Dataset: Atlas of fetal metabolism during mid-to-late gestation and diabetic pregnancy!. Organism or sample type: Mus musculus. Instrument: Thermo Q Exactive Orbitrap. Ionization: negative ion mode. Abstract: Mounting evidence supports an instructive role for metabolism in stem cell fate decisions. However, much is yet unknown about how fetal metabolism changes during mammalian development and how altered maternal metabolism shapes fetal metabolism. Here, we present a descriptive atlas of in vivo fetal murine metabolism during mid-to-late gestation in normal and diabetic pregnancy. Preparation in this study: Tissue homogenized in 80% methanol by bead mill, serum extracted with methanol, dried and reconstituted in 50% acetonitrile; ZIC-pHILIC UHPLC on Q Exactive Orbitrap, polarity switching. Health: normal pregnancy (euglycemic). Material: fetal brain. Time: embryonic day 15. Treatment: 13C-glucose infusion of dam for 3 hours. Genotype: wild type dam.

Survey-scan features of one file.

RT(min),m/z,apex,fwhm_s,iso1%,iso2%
18.51,312.8744,3.2e4,14,-,-
18.51,146.9854,2.0e4,24,-,-
18.57,288.8948,2.0e5,17,-,-
18.57,472.8065,1.2e5,14,-,-
18.57,187.9330,8.3e4,24,-,-
18.57,116.9709,6.0e4,14,-,-
18.57,266.9127,4.2e4,17,-,-
18.57,184.9866,3.4e4,79,-,-
18.57,282.9020,2.8e4,17,-,-
18.63,382.8167,2.0e5,17,-,-
18.63,182.9910,9.0e4,41,-,-
18.63,178.9326,8.8e4,31,-,-
18.63,426.8065,6.7e4,14,-,-
18.63,328.8482,6.6e4,14,-,-
18.63,388.8506,5.0e4,14,-,-
18.63,94.9545,1.9e4,153,-,-
18.69,464.7618,1.8e5,17,-,-
18.69,404.8244,1.2e5,28,-,-
18.69,262.8770,1.1e5,34,-,-
18.69,161.9560,1.0e5,34,-,-
18.69,244.9307,8.5e4,38,-,-
18.69,564.7181,6.8e4,17,-,-
18.69,216.9297,6.3e4,38,-,-
18.69,482.7339,5.9e4,42,-,-
18.69,586.6998,5.3e4,14,-,-
18.69,158.9487,5.3e4,34,-,-
18.69,602.6729,5.0e4,14,-,-
18.69,466.7599,4.5e4,24,-,-
18.69,384.8145,4.0e4,14,-,-
18.69,520.7259,3.7e4,35,-,-
18.69,360.8349,3.5e4,31,-,-
18.69,306.8664,3.4e4,28,-,-
18.69,664.6725,3.4e4,14,-,-
18.69,269.8792,3.0e4,24,-,-
18.69,406.8222,2.4e4,17,-,-
18.69,366.8683,2.2e4,14,-,-
18.74,480.7358,1.6e5,42,-,-
18.74,398.7904,1.4e5,35,-,-
18.74,442.7805,1.1e5,31,-,-
18.74,160.9406,7.7e4,17,-,-
18.74,72.9743,5.7e4,42,-,-
18.74,98.9469,5.1e4,14,-,-
18.74,284.8847,5.0e4,28,-,-
18.74,504.7801,5.0e4,28,-,-
18.74,400.7885,4.5e4,28,-,-
18.74,198.9765,4.2e4,17,-,-
18.74,642.6915,4.2e4,38,-,-
18.74,444.7782,3.4e4,28,-,-
18.74,72.9648,3.2e4,35,-,-
18.74,220.9749,3.0e4,17,-,-
18.74,702.6279,2.8e4,42,-,-
18.74,163.9354,2.7e4,24,-,-
18.74,718.6029,2.3e4,55,-,-
18.80,382.8426,1.2e5,28,-,-
18.80,520.7540,1.1e5,45,-,-
18.80,344.8221,9.5e4,28,-,-
18.80,182.9556,8.6e4,162,-,-
18.80,198.8940,6.6e4,21,-,-
18.80,138.9220,5.6e4,42,-,-
18.80,116.9653,4.2e4,35,-,-
18.80,141.9533,3.4e4,35,-,-
18.80,298.8751,3.4e4,31,-,-
18.80,780.6031,3.0e4,28,-,-
18.80,604.7361,2.6e4,38,-,-
18.80,384.8405,2.6e4,24,-,-
18.80,180.9507,2.0e4,28,-,-
18.86,177.9300,2.1e5,28,-,-
18.86,414.7644,1.9e5,28,-,-
18.86,141.9721,1.7e5,35,-,-
18.86,238.8966,1.6e5,28,-,-
18.86,376.7699,1.5e5,24,-,-
18.86,116.9905,1.3e5,38,-,-
18.86,360.8608,1.2e5,24,-,-
18.86,160.9256,1.2e5,28,-,-
18.86,72.9613,1.2e5,21,-,-
18.86,222.9226,1.1e5,41,-,-
18.86,240.8564,1.1e5,28,-,-
18.86,134.9686,1.0e5,38,-,-
18.86,182.8970,9.9e4,69,-,-
18.86,194.9479,9.9e4,59,-,-
18.86,172.9158,9.6e4,100,-,-
18.86,160.8934,9.3e4,24,-,-
18.86,202.9387,9.1e4,42,-,-
18.86,174.9227,9.0e4,28,-,-
18.86,198.8732,8.8e4,31,-,-
18.86,285.8530,7.8e4,31,-,-
18.86,116.9637,7.8e4,35,-,-
18.86,580.6922,7.6e4,42,-,-
18.86,116.9666,7.6e4,21,-,-
18.86,416.7623,7.4e4,28,-,-
18.86,658.6659,7.0e4,45,-,-
18.86,116.9494,7.0e4,24,-,-
18.86,203.9070,6.9e4,28,-,-
18.86,460.7521,6.5e4,28,-,-
18.86,236.8202,6.4e4,31,-,-
18.86,150.9579,6.3e4,59,-,-
18.86,154.8926,6.2e4,17,-,-
18.86,72.9762,5.9e4,21,-,-
18.86,376.8087,5.7e4,24,-,-
18.86,522.7523,5.5e4,35,-,-
